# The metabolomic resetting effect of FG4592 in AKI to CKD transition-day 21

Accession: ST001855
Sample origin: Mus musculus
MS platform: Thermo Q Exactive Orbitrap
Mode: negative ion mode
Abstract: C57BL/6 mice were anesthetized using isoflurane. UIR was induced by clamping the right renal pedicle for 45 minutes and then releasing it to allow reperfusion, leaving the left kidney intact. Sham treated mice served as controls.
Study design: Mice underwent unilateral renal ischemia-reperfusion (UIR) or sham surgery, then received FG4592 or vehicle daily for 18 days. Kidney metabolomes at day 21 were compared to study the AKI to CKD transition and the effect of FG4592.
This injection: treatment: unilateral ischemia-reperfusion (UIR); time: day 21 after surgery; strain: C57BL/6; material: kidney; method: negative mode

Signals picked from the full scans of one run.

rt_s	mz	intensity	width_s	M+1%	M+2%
211	306.058	5.7e5	5	12	-
211	116.070	5.5e5	2	-	-
211	134.046	3.3e5	4	-	-
211	342.988	1.8e5	5	18	-
211	159.981	7.6e4	63	-	-
211	84.950	7.6e4	95	-	-
211	200.056	6.7e4	5	-	-
211	180.015	6.2e4	5	-	-
212	101.023	8.9e5	10	-	-
212	134.893	8.7e5	9	-	-
212	117.018	2.1e5	2	-	-
212	325.985	5.0e4	4	-	-
212	362.000	3.5e4	4	-	-
212	137.023	2.3e5	3	-	-
212	91.002	1.4e5	9	-	-
213	82.953	1.7e5	3	-	-
213	102.018	8.2e4	79	-	-
213	130.982	5.6e5	2	-	-
213	130.050	2.2e5	4	-	-
213	87.007	4.1e5	5	-	-
213	116.034	2.1e5	35	-	-
214	151.025	3.3e5	2	-	-
215	273.884	7.2e4	108	-	-
216	116.070	5.2e5	2	-	-
216	112.984	4.5e5	3	-	-
216	151.025	3.5e5	4	-	-
216	259.130	7.6e4	9	-	-
216	137.023	2.2e5	3	-	-
217	101.023	8.3e5	7	-	-
217	117.018	2.2e5	3	-	-
218	116.070	5.0e5	1	-	-
218	282.085	2.6e5	29	-	-
218	226.966	6.3e4	77	-	-
218	244.964	3.4e4	50	-	-
219	134.893	7.2e5	6	-	-
219	130.982	5.4e5	5	-	-
219	194.045	5.6e4	9	-	-
219	130.050	2.1e5	6	-	-
219	126.030	1.2e5	12	-	-
219	297.119	4.3e4	33	-	-
221	116.070	5.4e5	4	-	-
221	130.982	5.1e5	2	-	-
221	216.853	4.1e4	42	-	-
221	137.023	2.3e5	3	-	-
221	151.025	3.5e5	6	-	-
221	134.046	3.4e5	4	-	-
221	204.981	5.1e4	10	-	-
222	87.007	4.5e5	16	-	-
222	104.034	2.5e5	7	-	-
222	146.960	1.1e5	59	-	-
222	360.072	6.9e4	44	-	-
223	130.982	5.2e5	3	-	-
223	116.070	5.2e5	8	-	-
224	137.023	2.3e5	3	-	-
224	117.018	2.2e5	7	-	-
225	112.984	4.3e5	2	-	-
225	130.050	2.1e5	4	-	-
225	134.893	6.7e5	2	-	-
225	91.002	1.8e5	55	-	-
225	96.968	1.1e5	7	-	-
225	134.046	3.8e5	2	-	-
226	340.104	7.6e4	13	26	-
226	112.984	4.1e5	2	-	-
226	160.975	3.7e5	5	-	-
227	151.025	3.0e5	3	-	-
227	125.034	1.7e5	46	-	-
227	134.893	7.1e5	4	-	-
227	293.115	3.8e4	33	-	-
228	134.046	4.0e5	4	-	-
228	101.023	9.0e5	14	-	-
228	137.023	2.3e5	4	-	-
228	130.050	2.0e5	5	-	-
228	225.017	3.5e4	7	-	-
229	130.982	4.9e5	5	-	-
229	202.108	7.4e4	7	21	-
229	292.141	2.6e5	7	12	-
229	125.034	1.7e5	3	7	-
229	257.089	4.4e4	6	-	-
230	104.034	2.3e5	6	-	-
230	117.927	1.2e5	17	-	-
231	134.894	7.1e5	5	-	-
231	116.070	5.4e5	4	-	-
231	117.018	2.3e5	4	-	-
231	129.018	1.7e5	15	-	-
231	114.055	1.0e5	47	-	-
231	262.130	3.4e4	6	-	-
232	147.029	1.2e5	25	-	-
232	134.046	4.2e5	4	-	-
232	160.975	3.5e5	14	-	-
232	151.025	3.4e5	2	-	-
232	129.037	1.2e5	19	-	-
233	145.049	2.0e5	4	-	-
233	124.039	2.7e5	2	-	-
233	126.030	1.3e5	12	-	-
233	96.968	1.1e5	32	-	-
233	126.001	3.5e4	12	-	-
234	137.023	2.5e5	5	-	-
234	112.984	4.5e5	8	-	-
234	134.046	4.3e5	3	-	-
235	117.018	2.0e5	2	-	-
